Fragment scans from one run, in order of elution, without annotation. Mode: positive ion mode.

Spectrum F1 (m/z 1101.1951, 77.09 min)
595.8624:14 1041.6243:12 1045.5010:11 1048.3757:33 1066.5369:44 1071.0017:10 1082.6429:22 1083.4442:110 1084.4728:999 1085.5212:28

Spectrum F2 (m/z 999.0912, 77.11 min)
746.7457:71 913.7069:68 937.2211:83 938.5583:63 939.8789:170 942.3722:158 943.4053:84 964.3605:167 981.2889:999 982.4047:492

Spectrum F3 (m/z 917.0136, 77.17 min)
282.3154:16 296.3311:36 300.3260:144 328.3573:14 338.3782:35 352.3938:73 356.3888:310 357.3919:8 899.0035:48 917.0153:999

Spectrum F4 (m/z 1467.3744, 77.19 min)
861.3738:238 864.0948:250 891.3065:265 906.1917:303 907.2380:299 917.3364:319 1408.7798:312 1449.8186:216 1450.9009:455 1451.8453:999

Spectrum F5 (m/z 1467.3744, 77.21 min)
863.1423:170 864.2449:135 878.2800:150 905.1792:281 906.2379:579 907.1818:188 934.2074:163 1448.9469:217 1449.9532:294 1450.8187:999

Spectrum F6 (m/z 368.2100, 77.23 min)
239.0016:282 256.3060:257 267.3236:462 296.3114:349 308.3220:827 310.2370:956 323.3267:443 324.2737:298 326.3745:565 351.3717:999

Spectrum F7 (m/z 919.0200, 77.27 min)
296.3313:71 300.3261:313 301.3296:167 338.3784:68 352.3941:128 353.3976:97 356.3890:536 357.3922:378 900.0084:115 919.0225:999

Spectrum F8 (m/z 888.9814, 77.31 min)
272.2945:106 296.3310:140 300.3259:385 324.3622:117 328.3572:390 338.3780:100 352.3934:178 356.3885:596 870.9717:160 888.9828:999

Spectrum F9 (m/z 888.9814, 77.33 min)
871.2529:999 872.2955:422

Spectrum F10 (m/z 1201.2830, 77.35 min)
579.8901:224 640.1075:251 640.8263:203 1076.7107:208 1119.2616:169 1141.3038:324 1143.6031:489 1148.5934:301 1157.7866:188 1183.4847:999

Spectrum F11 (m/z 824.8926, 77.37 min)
823.8829:169 824.4265:6 824.4949:6 824.5699:8 824.6381:6 824.8933:999 825.1421:7 825.2126:8 825.2849:8 825.3561:7

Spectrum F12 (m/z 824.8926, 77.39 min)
551.7406:956 694.0642:999

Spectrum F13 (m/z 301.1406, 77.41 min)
161.1590:70 173.2162:72 205.1208:102 245.2346:155 253.1167:70 255.3193:273 257.2438:87 259.2859:211 283.2531:999 284.1721:217

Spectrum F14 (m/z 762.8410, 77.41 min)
100.1119:27 125.0001:16 184.0731:759 185.0767:138 186.0776:60 338.3785:43 356.3884:999 506.5690:13 744.8259:13 762.8447:487

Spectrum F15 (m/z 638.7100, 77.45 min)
324.3627:317 325.3662:404 326.3695:62 329.3610:50 352.3940:287 353.3974:433 354.4005:76 619.6951:436 620.6985:169 638.7096:999

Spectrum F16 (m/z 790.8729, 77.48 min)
121.0287:18 184.0733:262 185.0770:46 282.3165:17 300.3260:589 328.3576:27 338.3780:102 534.5980:58 772.8630:47 790.8745:999

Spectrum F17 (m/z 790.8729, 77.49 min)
184.1803:36 534.7653:59 554.8257:40 605.7184:999 650.8623:32 661.0182:43 703.1376:33 731.0697:34 773.0203:339 774.0580:296

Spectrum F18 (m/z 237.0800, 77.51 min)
116.9680:367 134.9785:41 152.9890:13 195.0359:999 237.0828:118

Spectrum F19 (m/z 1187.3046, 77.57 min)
351.3635:184 430.7666:154 609.9316:130 839.7812:156 1093.2682:210 1115.5366:180 1127.6708:182 1131.5155:155 1132.3853:295 1169.6796:999

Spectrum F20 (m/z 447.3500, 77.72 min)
235.2761:55 289.2519:902 307.3538:249 343.1991:52 387.4086:81 388.3500:42 389.3532:74 429.4825:328 431.2225:999 432.0447:46

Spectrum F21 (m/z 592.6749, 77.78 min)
574.7670:999 575.6309:521

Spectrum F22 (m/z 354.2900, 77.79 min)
175.1517:999 175.7872:66 267.1281:37 269.3116:11 335.8459:51 337.4156:583 338.3184:16

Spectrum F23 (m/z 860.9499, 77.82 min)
184.0732:42 282.3156:86 296.3311:224 300.3259:652 328.3576:52 338.3784:54 352.3933:130 356.3887:366 842.9402:161 860.9514:999

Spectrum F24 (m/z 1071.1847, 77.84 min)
106.9202:36 184.0728:71 190.2448:28 569.5912:28 578.7238:26 805.6113:27 948.2225:27 961.4758:27 1053.1528:36 1071.1765:999

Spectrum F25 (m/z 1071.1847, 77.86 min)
464.5343:88 802.8918:108 973.2546:129 983.2341:95 986.0095:130 1011.4296:152 1013.5232:195 1053.2148:686 1054.3561:999 1055.1782:121

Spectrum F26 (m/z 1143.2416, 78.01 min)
368.9520:102 891.8331:245 977.0693:134 1055.5750:123 1083.2203:215 1084.3596:189 1107.6661:126 1108.6643:119 1125.5684:694 1126.6759:999

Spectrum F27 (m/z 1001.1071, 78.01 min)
99.1172:39 106.9245:38 184.0725:78 298.3092:51 331.1489:36 388.6948:42 602.4645:36 717.5621:34 750.3204:37 1001.0967:999

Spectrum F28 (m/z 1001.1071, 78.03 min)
781.9763:73 915.9554:120 940.9691:70 942.0358:230 943.0751:66 958.7142:70 971.2755:100 982.5157:141 983.4719:999 984.4478:432

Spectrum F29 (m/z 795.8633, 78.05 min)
132.1382:142 184.0733:15 352.3933:137 646.7214:55 664.7318:999 795.8560:21

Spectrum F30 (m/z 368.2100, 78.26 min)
206.1367:239 258.0656:238 265.2655:652 284.7564:259 309.2160:658 311.3542:276 323.7682:416 327.2444:239 340.6803:999 352.0909:483

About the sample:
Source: Homo sapiens
Instrument: LTQ Orbitrap Velos
Sample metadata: method: lipidomics LC-MS/MS positive mode, HSS T3 column, LTQ Orbitrap Velos; treatment: mock infection; time: 12 h; material: primary human airway epithelial cells
Title: Primary human airway epithelial cells lipidome response to an icMERS coronavirus MHAE003
